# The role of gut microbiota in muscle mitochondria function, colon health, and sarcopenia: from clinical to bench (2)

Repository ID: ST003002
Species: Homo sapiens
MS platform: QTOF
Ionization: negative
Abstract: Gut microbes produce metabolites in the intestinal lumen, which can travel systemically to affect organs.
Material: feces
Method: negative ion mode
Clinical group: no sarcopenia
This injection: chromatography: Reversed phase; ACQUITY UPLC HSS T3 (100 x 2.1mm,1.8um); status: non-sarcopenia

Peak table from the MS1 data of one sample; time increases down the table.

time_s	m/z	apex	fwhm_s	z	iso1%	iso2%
66	178.834	6.4e2	2	-	-	-
66	97.961	5.3e2	37	-	-	-
67	421.065	9.0e2	3	-	-	-
67	217.119	5.2e2	2	-	-	-
67	683.178	4.0e2	2	-	-	-
67	983.989	3.1e2	6	-	-	-
67	356.146	1.2e3	2	-	-	-
67	530.135	1.1e3	3	-	-	-
67	341.065	1.1e3	3	-	-	-
67	113.026	1.1e3	3	-	-	-
67	548.145	1.0e3	2	-	-	-
67	143.045	1.0e3	2	-	-	-
67	399.149	8.7e2	3	-	-	-
67	82.954	8.3e2	4	-	-	-
67	94.030	8.0e2	2	-	-	-
67	521.126	8.0e2	2	-	-	-
67	583.118	7.2e2	2	-	-	-
67	148.044	6.7e2	2	-	-	-
67	503.115	6.6e2	3	-	-	-
67	565.108	6.2e2	2	-	-	-
67	361.072	5.9e2	2	-	-	-
67	134.047	5.6e2	2	-	-	-
67	485.149	5.6e2	2	-	-	-
67	185.056	5.1e2	3	-	-	-
67	215.056	5.1e2	2	-	-	-
67	159.066	4.8e2	2	-	-	-
67	347.110	4.7e2	2	-	-	-
67	403.055	4.2e2	2	-	-	-
67	216.052	3.9e2	2	-	-	-
67	235.082	3.9e2	6	-	-	-
67	270.074	3.6e2	2	-	-	-
67	187.108	3.5e2	2	-	-	-
68	89.025	1.1e3	4	-	-	-
68	144.066	1.1e3	2	-	-	-
68	161.045	1.0e3	6	-	-	-
68	313.140	9.4e2	2	-	-	-
68	305.087	9.3e2	4	-	-	-
68	556.186	8.9e2	2	-	-	-
68	214.072	7.7e2	2	-	-	-
68	101.025	7.1e2	4	-	-	-
68	292.103	7.0e2	3	-	-	-
68	234.098	6.3e2	2	-	-	-
68	287.077	6.0e2	2	-	-	-
68	245.114	5.9e2	6	-	-	-
68	87.010	5.2e2	3	-	-	-
68	147.030	4.8e2	7	-	-	-
68	272.078	4.5e2	4	-	-	-
68	85.030	4.5e2	4	-	-	-
68	433.110	4.4e2	2	-	-	-
68	233.066	4.3e2	2	-	-	-
68	133.051	3.6e2	2	-	-	-
68	152.987	3.4e2	4	-	-	-
68	88.989	3.4e2	2	-	-	-
68	277.091	3.3e2	2	-	-	-
68	467.140	3.2e2	3	-	-	-
68	128.036	1.2e3	3	-	-	-
68	341.030	7.9e2	3	-	-	-
68	102.056	4.8e2	3	-	-	-
68	142.051	4.0e2	3	-	-	-
68	245.067	4.0e2	2	-	-	-
68	647.201	3.3e2	2	-	-	-
69	200.056	8.4e2	5	-	-	-
69	527.159	3.8e2	2	-	-	-
69	260.023	3.5e2	3	-	-	-
69	154.052	3.2e2	2	-	-	-
69	369.924	9.9e2	2	-	-	-
69	403.904	8.4e2	2	-	-	-
69	405.901	7.8e2	2	-	-	-
69	110.025	6.0e2	2	-	-	-
69	130.943	4.2e2	4	-	-	-
69	169.018	3.7e2	3	-	-	-
70	365.110	2.7e2	3	-	-	-
70	225.933	4.0e2	3	-	-	-
71	165.042	7.9e2	3	-	-	-
71	165.911	4.6e2	3	-	-	-
71	287.996	3.9e2	2	-	-	-
71	201.890	2.7e2	2	-	-	-
72	291.071	5.7e2	3	-	-	-
72	113.036	4.6e2	2	-	-	-
72	337.043	3.8e2	4	-	-	-
72	190.072	3.1e2	2	-	-	-
72	131.035	1.2e3	4	-	-	-
72	184.062	8.2e2	4	-	-	-
72	186.077	4.7e2	5	-	-	-
72	216.909	3.2e2	3	-	-	-
72	186.856	2.8e2	4	-	-	-
73	174.077	7.7e2	4	-	-	-
73	228.098	3.0e2	3	-	-	-
74	206.021	5.9e2	5	-	-	-
74	265.078	7.1e2	4	-	-	-
74	296.007	6.9e2	3	-	-	-
74	221.987	5.7e2	4	-	-	-
74	116.018	3.8e2	4	-	-	-
75	285.880	1.1e3	4	-	-	-
75	240.994	9.6e2	5	-	-	-
75	120.039	5.9e2	3	-	-	-
75	249.903	5.7e2	4	-	-	-
75	256.958	4.6e2	3	-	-	-
75	160.811	3.7e2	4	-	-	-
75	272.928	3.7e2	3	-	-	-
75	219.012	3.4e2	4	-	-	-
75	238.073	7.6e2	4	-	-	-
75	271.923	5.9e2	4	-	-	-
75	327.938	5.6e2	3	-	-	-
75	279.858	4.3e2	5	-	-	-
75	193.816	3.4e2	11	-	-	-
76	94.030	8.7e2	4	-	-	-
76	325.942	8.5e2	3	-	-	-
76	241.884	6.3e2	5	-	-	-
76	197.068	6.0e2	6	-	-	-
76	210.940	4.6e2	5	-	-	-
76	243.882	4.5e2	3	-	-	-
76	127.871	1.0e3	33	-	-	-
76	99.009	5.4e2	5	-	-	-
76	277.861	5.4e2	5	-	-	-
76	119.036	4.1e2	9	-	-	-
76	194.083	3.7e2	3	-	-	-
76	151.887	3.3e2	5	-	-	-
76	203.055	3.2e2	6	-	-	-
77	59.015	3.1e2	14	-	-	-
77	165.042	2.6e2	3	-	-	-
77	365.041	6.7e2	3	-	-	-
77	409.978	5.0e2	3	-	-	-
77	99.926	2.6e2	3	-	-	-
78	303.050	1.1e3	4	-	-	-
78	330.068	9.2e2	4	-	-	-
78	391.938	7.0e2	3	-	-	-
78	387.023	5.0e2	3	-	-	-
78	227.066	3.4e2	2	-	-	-
78	225.063	6.9e2	4	-	-	-
78	393.935	5.4e2	3	-	-	-
78	305.046	4.4e2	2	-	-	-
79	150.042	7.2e2	4	-	-	-
79	345.079	5.6e2	3	-	-	-
79	380.052	5.2e2	3	-	-	-
79	283.069	4.9e2	3	-	-	-
79	215.051	4.2e2	3	-	-	-
80	318.061	6.6e2	3	-	-	-
81	323.053	4.2e2	3	-	-	-
82	393.893	3.1e2	8	-	-	-
83	201.835	3.7e2	8	-	-	-
83	157.863	3.3e2	15	-	-	-
83	197.032	6.8e2	5	-	-	-
84	194.928	1.2e3	25	-	-	-
84	177.845	7.3e2	23	-	-	-
84	193.816	4.1e2	14	-	-	-
84	158.847	4.0e2	58	-	-	-
84	180.831	3.3e2	5	-	-	-
85	223.848	7.3e2	22	-	-	-
85	103.040	5.3e2	10	-	-	-
85	311.088	3.0e2	5	-	-	-
86	125.036	6.4e2	5	-	-	-
86	186.856	4.7e2	22	-	-	-
86	251.078	6.7e2	5	-	-	-
86	151.887	3.3e2	14	-	-	-
86	955.968	2.8e2	6	-	-	-
87	254.067	5.6e2	5	-	-	-
87	216.909	3.9e2	8	-	-	-
87	202.072	1.2e3	7	-	-	-
87	179.841	9.2e2	25	-	-	-
87	215.050	6.0e2	6	-	-	-
87	181.839	4.2e2	22	-	-	-
88	227.904	4.8e2	27	-	-	-
88	254.949	3.2e2	5	-	-	-
89	117.020	3.5e2	2	-	-	-
90	243.898	6.0e2	12	-	-	-
90	222.952	5.3e2	23	-	-	-
90	495.168	3.4e2	5	-	-	-
90	266.089	2.8e2	3	-	-	-
90	211.071	3.4e2	4	-	-	-
91	167.882	3.7e2	22	-	-	-
91	185.876	3.5e2	21	-	-	-
91	186.883	3.4e2	5	-	-	-
91	393.894	3.1e2	9	-	-	-
91	139.873	2.8e2	4	-	-	-
91	195.906	3.7e2	3	-	-	-
91	146.940	2.9e2	6	-	-	-
92	209.948	5.8e2	22	-	-	-
92	232.975	4.0e2	20	-	-	-
92	129.056	2.9e2	2	-	-	-
92	59.015	2.7e2	6	-	-	-
92	619.243	5.7e2	12	-	-	-
92	167.909	4.3e2	9	-	-	-
92	197.903	4.2e2	26	-	-	-
92	717.211	3.4e2	4	-	-	-
92	245.867	2.8e2	5	-	-	-
93	103.921	9.6e2	35	-	-	-
93	251.863	5.2e2	6	-	-	-
93	141.017	4.6e2	26	-	-	-
93	200.863	4.4e2	4	-	-	-
93	215.886	1.1e3	5	-	-	-
93	253.860	5.0e2	5	-	-	-
93	239.931	4.9e2	5	-	-	-
93	275.907	3.8e2	4	-	-	-
94	217.884	7.5e2	6	-	-	-
94	201.889	7.4e2	24	-	-	-
94	255.859	3.2e2	4	-	-	-
94	247.840	2.8e2	4	-	-	-
94	277.904	2.7e2	3	-	-	-
94	202.861	4.1e2	4	-	-	-
